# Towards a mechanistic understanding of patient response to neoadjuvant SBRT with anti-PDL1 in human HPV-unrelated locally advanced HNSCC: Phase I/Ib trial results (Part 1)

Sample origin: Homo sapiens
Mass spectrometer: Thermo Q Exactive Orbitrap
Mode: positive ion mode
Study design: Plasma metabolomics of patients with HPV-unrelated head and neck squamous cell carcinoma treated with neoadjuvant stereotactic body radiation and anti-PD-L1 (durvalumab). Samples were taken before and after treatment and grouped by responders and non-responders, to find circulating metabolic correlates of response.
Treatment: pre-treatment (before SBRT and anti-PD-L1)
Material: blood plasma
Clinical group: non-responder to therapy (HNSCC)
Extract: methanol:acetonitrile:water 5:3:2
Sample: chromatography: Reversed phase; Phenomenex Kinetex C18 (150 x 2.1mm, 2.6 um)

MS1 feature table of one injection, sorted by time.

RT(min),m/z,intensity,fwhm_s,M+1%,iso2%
1.23,241.179,2.6e4,4,-,-
1.23,221.117,2.5e4,4,-,-
1.23,128.062,2.5e4,5,-,-
1.23,342.015,2.4e4,9,-,-
1.23,164.071,2.4e4,13,-,-
1.23,89.072,2.2e4,2,-,-
1.24,269.247,2.6e4,33,-,-
1.24,133.101,2.2e4,4,-,-
1.25,109.023,4.6e4,36,-,-
1.25,105.061,3.2e4,10,-,-
1.25,174.128,3.0e4,21,-,-
1.25,80.949,2.6e4,7,-,-
1.25,152.036,2.6e4,7,-,-
1.25,227.983,2.5e4,5,-,-
1.25,227.164,2.4e4,2,-,-
1.25,99.014,2.2e4,4,-,-
1.25,125.986,3.7e5,37,-,-
1.25,120.024,2.7e5,37,-,-
1.25,143.997,2.6e5,38,-,-
1.25,97.992,1.3e5,37,-,-
1.25,230.070,1.0e5,18,-,-
1.25,149.060,8.7e4,23,-,-
1.25,173.078,7.7e4,35,-,-
1.25,195.993,7.5e4,37,-,-
1.25,139.988,6.7e4,37,-,-
1.25,135.003,6.4e4,29,-,-
1.25,156.042,6.4e4,18,-,-
1.25,102.014,6.2e4,37,-,-
1.25,126.972,5.8e4,41,-,-
1.25,240.180,5.1e4,27,-,-
1.25,84.960,4.5e4,35,-,-
1.25,332.206,4.3e4,19,-,-
1.25,174.034,4.2e4,26,-,-
1.25,214.093,3.5e4,19,-,-
1.25,75.101,3.5e4,26,-,-
1.25,125.038,3.4e4,16,-,-
1.25,111.969,3.0e4,32,-,-
1.25,90.977,2.7e4,4,-,-
1.25,150.077,2.3e4,18,-,-
1.25,107.086,2.2e4,3,-,-
